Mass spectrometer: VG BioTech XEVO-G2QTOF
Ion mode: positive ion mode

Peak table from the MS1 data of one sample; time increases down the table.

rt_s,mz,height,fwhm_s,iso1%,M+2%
286,723.366,7.1e2,10,30,-
286,439.295,6.9e2,5,-,-
286,989.499,6.9e2,7,-,-
286,489.279,6.8e2,7,-,-
286,487.279,5.1e2,7,27,-
286,445.310,4.0e2,7,-,-
286,601.232,3.6e2,8,-,-
286,422.191,3.5e2,12,-,-
286,437.256,2.7e2,15,-,-
286,485.237,2.5e2,7,-,-
286,339.111,2.2e2,13,-,-
287,439.281,7.8e2,12,-,-
287,590.289,6.6e2,11,-,-
287,489.292,6.5e2,5,-,-
287,127.040,5.7e2,7,-,-
287,487.267,5.0e2,9,-,-
287,765.361,3.2e2,11,-,-
287,467.230,2.4e2,9,-,-
287,375.300,1.3e2,9,-,-
288,311.237,7.4e2,3,-,-
288,413.338,5.7e2,4,-,-
288,783.372,5.5e2,12,68,-
288,1000.404,3.7e2,8,-,-
288,269.193,3.4e2,9,-,-
288,483.224,2.1e2,14,-,-
288,1334.173,2.0e2,4,-,-
288,287.199,1.8e2,6,-,-
289,609.284,6.6e2,15,-,-
289,459.317,5.7e2,20,-,-
289,271.204,5.1e2,4,-,-
289,411.326,4.6e2,5,-,-
289,893.503,4.5e2,5,-,-
289,253.189,3.6e2,19,-,-
289,805.302,2.9e2,11,-,-
289,433.245,2.5e2,13,-,-
289,1210.550,1.6e2,7,-,-
289,406.284,1.5e2,9,-,-
290,588.266,7.8e2,8,55,-
290,125.096,4.3e2,7,-,-
290,147.114,2.4e2,7,-,-
291,611.302,5.6e2,10,-,-
291,583.223,5.4e2,7,-,-
291,603.353,5.3e2,8,-,-
291,231.050,4.8e2,23,-,-
291,421.278,4.6e2,9,-,-
291,621.365,3.0e2,9,-,-
294,175.146,7.6e2,7,-,-
294,451.245,5.6e2,14,29,-
294,426.301,4.9e2,5,-,-
294,549.196,3.3e2,6,-,-
294,449.238,3.0e2,7,-,-
294,550.225,2.7e2,10,-,-
294,586.248,2.0e2,17,-,-
295,455.272,7.1e2,9,-,-
295,609.304,6.7e2,10,-,-
295,591.281,6.3e2,6,-,-
295,565.204,4.5e2,9,-,-
295,485.244,4.2e2,5,-,-
295,328.241,3.7e2,11,-,-
295,427.311,2.3e2,8,-,-
295,265.162,2.1e2,10,-,-
295,568.245,2.1e2,10,-,-
295,415.228,2.0e2,11,-,-
295,237.186,1.8e2,6,-,-
295,504.268,1.7e2,14,-,-
296,440.250,7.4e2,4,32,-
296,163.038,5.5e2,10,-,-
296,515.305,5.3e2,9,-,-
296,424.293,5.2e2,12,-,-
296,433.238,2.8e2,5,-,-
296,281.231,2.1e2,5,-,-
296,251.164,1.4e2,11,-,-
297,311.236,6.3e2,11,-,-
297,145.049,3.7e2,26,-,-
297,456.281,3.3e2,9,-,-
297,605.371,2.9e2,11,-,-
297,438.271,2.7e2,4,-,-
297,267.173,2.1e2,5,-,-
297,647.386,2.1e2,8,-,-
297,409.301,1.6e2,10,-,-
297,635.307,6.9e2,6,-,-
297,365.142,6.2e2,4,-,-
297,367.126,5.2e2,4,-,-
297,329.252,4.7e2,7,-,-
297,109.027,3.1e2,14,-,-
297,314.140,2.9e2,9,-,-
297,828.437,1.9e2,9,-,-
297,423.252,1.7e2,10,-,-
297,135.083,1.5e2,11,-,-
297,465.219,1.4e2,17,-,-
299,442.306,7.0e2,14,-,-
299,170.091,4.8e2,9,-,-
299,794.356,3.6e2,6,42,-
299,460.303,3.6e2,12,-,-
299,299.236,3.1e2,9,-,-
299,735.310,2.9e2,13,-,-
301,783.369,7.7e2,8,-,-
301,440.287,7.0e2,8,-,-
301,583.211,6.9e2,10,-,-
301,127.038,6.2e2,9,-,-
301,205.068,6.0e2,10,-,-
301,359.189,6.0e2,6,-,-
301,125.097,5.0e2,7,-,-
301,309.225,4.5e2,11,-,-
301,437.262,3.5e2,11,-,-
301,204.182,3.2e2,13,-,-
301,281.151,2.1e2,6,-,-
301,325.109,2.0e2,7,-,-
301,541.373,1.5e2,16,-,-
301,406.292,1.3e2,15,-,-
301,373.113,1.2e2,8,-,-
303,583.231,6.3e2,6,-,-
303,823.461,4.8e2,5,-,-
303,534.207,4.5e2,4,-,-
303,453.266,4.2e2,9,-,-
303,663.378,4.0e2,9,-,-
303,435.258,3.9e2,9,-,-
303,609.294,3.9e2,8,-,-
303,535.215,3.8e2,9,-,-
303,665.426,3.7e2,9,-,-
303,666.404,3.5e2,4,-,-
303,417.242,2.9e2,7,-,-
303,377.311,2.8e2,10,-,-
303,531.210,2.7e2,23,-,-
303,469.269,2.5e2,8,-,-
303,169.049,2.3e2,9,-,-
303,381.142,2.2e2,9,-,-
303,159.115,2.1e2,26,-,-
303,161.134,2.0e2,12,-,-
303,147.118,1.6e2,16,-,-
303,290.087,1.3e2,8,-,-
304,466.675,3.9e2,4,-,-
304,253.197,3.4e2,7,-,-
304,662.397,2.5e2,5,-,-
304,123.115,2.4e2,19,-,-
304,249.061,2.0e2,9,-,-
305,249.150,6.8e2,4,-,-
305,739.339,5.7e2,8,-,-
305,177.054,4.7e2,16,-,-
305,483.235,1.9e2,20,-,-
305,601.218,1.8e2,5,-,-
305,523.275,1.6e2,4,-,-
306,195.138,5.4e2,4,-,-
306,149.134,3.8e2,22,-,-
306,161.132,2.8e2,6,-,-
306,467.224,2.7e2,6,-,-
306,241.219,2.3e2,10,-,-
306,503.353,2.1e2,7,-,-
306,471.277,2.0e2,7,-,-
306,574.275,4.7e2,15,-,-
306,149.131,3.5e2,9,-,-
306,738.327,3.3e2,5,-,-
306,359.195,3.2e2,2,-,-
306,541.199,2.1e2,6,-,-
306,611.239,3.6e2,4,-,-
306,111.021,3.6e2,28,-,-
306,233.155,2.3e2,6,-,-
306,325.110,1.9e2,2,-,-
306,499.156,1.4e2,4,-,-
307,533.231,3.7e2,4,-,-
307,737.315,3.0e2,5,-,-
307,135.113,2.7e2,9,-,-
307,163.148,2.4e2,7,-,-
307,130.966,2.4e2,10,-,-
307,583.240,2.1e2,5,-,-
307,112.017,1.9e2,16,-,-
307,177.129,1.6e2,5,-,-
307,719.325,1.4e2,8,-,-
307,121.100,1.3e2,6,-,-
307,111.019,3.9e2,13,-,-
307,365.142,3.7e2,6,-,-
307,593.304,3.1e2,7,-,-
307,135.080,2.7e2,8,-,-
307,186.957,2.2e2,6,-,-
307,781.373,2.1e2,4,-,-
308,273.222,5.4e2,5,-,-
308,406.280,3.4e2,11,-,-
308,723.362,3.2e2,4,-,-
308,237.190,2.9e2,8,-,-
308,800.429,1.6e2,8,-,-
308,800.388,1.6e2,5,-,-
308,267.171,1.5e2,13,-,-
310,501.326,7.2e2,5,-,-
310,187.096,5.9e2,5,-,-
310,783.371,4.9e2,5,-,-
310,110.019,2.7e2,8,-,-
310,607.149,1.8e2,7,-,-
310,535.238,3.7e2,13,-,-
310,440.296,3.6e2,5,-,-
310,576.305,2.6e2,11,-,-
310,687.334,2.2e2,6,-,-
310,169.976,2.0e2,14,-,-
310,145.101,1.8e2,31,-,-
312,754.316,1.5e2,6,-,-
313,788.312,3.9e2,7,-,-
313,606.285,2.3e2,10,-,-
314,265.159,7.9e2,9,-,-
314,470.267,5.0e2,5,-,-
314,107.084,2.5e2,9,-,-
317,1187.479,6.9e2,7,-,-
